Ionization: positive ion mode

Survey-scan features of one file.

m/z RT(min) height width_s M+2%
298.114 1.93 1.6e4 2 -
480.071 1.93 5.7e3 3 -
438.605 1.93 5.1e3 2 -
329.205 1.93 4.9e3 2 -
329.457 1.93 3.5e3 2 -
440.090 1.94 1.3e4 2 -
459.063 1.94 8.0e3 2 -
244.165 1.94 5.7e3 2 -
448.087 1.94 5.5e3 2 -
467.058 1.94 5.4e3 2 -
600.069 1.94 5.1e3 2 -
440.967 1.94 5.0e3 2 -
441.221 1.94 4.6e3 2 -
581.095 1.94 4.5e3 2 -
587.622 1.94 4.2e3 2 -
449.737 1.94 3.5e3 2 -
593.301 1.95 1.8e4 2 8
392.713 1.95 7.6e3 2 -
401.214 1.95 5.5e3 2 -
381.721 1.95 4.7e3 2 -
285.169 1.95 4.2e3 1 -
478.578 1.95 3.9e3 2 -
240.102 1.96 1.0e4 2 -
447.548 1.96 6.1e3 2 -
272.933 1.96 4.2e3 4 -
466.521 1.96 3.8e3 3 -
347.217 1.97 4.7e3 2 -
342.166 1.97 4.6e3 2 -
526.182 1.97 4.5e3 2 -
856.141 1.97 3.8e3 2 -
306.543 1.97 2.3e4 2 -
315.547 1.97 9.3e3 2 -
346.966 1.97 6.2e3 2 -
612.084 1.97 4.9e3 3 -
176.068 1.97 4.7e3 2 -
299.082 1.97 4.5e3 2 -
510.216 1.97 4.0e3 3 -
590.124 1.98 1.1e4 2 -
305.086 1.98 1.1e4 2 -
314.537 1.98 4.6e3 1 -
282.569 1.98 3.6e3 2 -
523.226 1.98 1.3e4 2 -
534.216 1.98 1.2e4 2 -
328.695 1.98 1.1e4 2 -
154.049 1.98 8.0e3 2 -
452.096 1.98 6.2e3 2 -
408.221 1.98 4.4e3 2 -
271.073 1.98 4.2e3 3 -
465.707 1.98 4.1e3 2 -
509.223 1.99 1.4e4 2 -
487.236 1.99 7.7e3 2 -
498.229 1.99 4.7e3 2 -
520.213 1.99 3.6e3 2 -
545.204 1.99 3.6e3 1 -
460.094 1.99 3.5e3 2 -
236.070 2.00 8.0e3 7 -
236.995 2.00 3.8e3 3 -
600.346 2.01 4.9e3 2 -
612.758 2.01 3.8e3 2 -
601.772 2.01 3.5e3 2 -
220.023 2.01 3.5e3 6 -
364.876 2.01 2.3e4 2 -
546.808 2.01 4.3e3 2 -
88.953 2.02 2.6e4 2 -
188.920 2.02 1.3e4 1 -
318.878 2.02 1.1e4 2 -
88.021 2.02 1.1e4 1 -
77.038 2.02 9.1e3 2 -
100.112 2.02 8.6e3 2 -
259.991 2.02 8.5e3 2 -
231.907 2.02 8.1e3 5 -
101.950 2.02 5.4e3 9 -
216.951 2.02 3.9e3 2 -
229.140 2.02 3.6e3 11 -
272.933 2.02 6.5e3 5 -
370.733 2.03 5.5e3 2 -
427.224 2.04 1.5e4 2 -
176.554 2.04 5.7e3 213 -
247.128 2.05 1.1e4 2 -
255.595 2.05 8.2e3 2 -
154.990 2.05 6.9e3 158 -
438.740 2.05 4.8e3 2 -
273.058 2.06 7.6e3 2 -
137.045 2.06 5.8e3 2 -
201.123 2.06 3.7e3 3 -
255.945 2.07 1.2e4 10 -
446.907 2.07 4.5e3 1 -
236.999 2.07 4.1e3 8 -
572.520 2.07 3.9e3 2 -
276.181 2.07 3.8e3 2 -
295.127 2.07 8.4e3 2 -
257.975 2.07 5.9e3 3 -
202.013 2.07 5.3e3 10 -
572.767 2.07 4.7e3 1 -
395.905 2.08 6.2e3 2 -
272.936 2.08 5.6e3 6 -
318.167 2.08 8.5e3 2 -
360.202 2.08 5.2e3 2 -
218.977 2.08 4.8e3 4 -
513.095 2.08 4.2e3 2 -
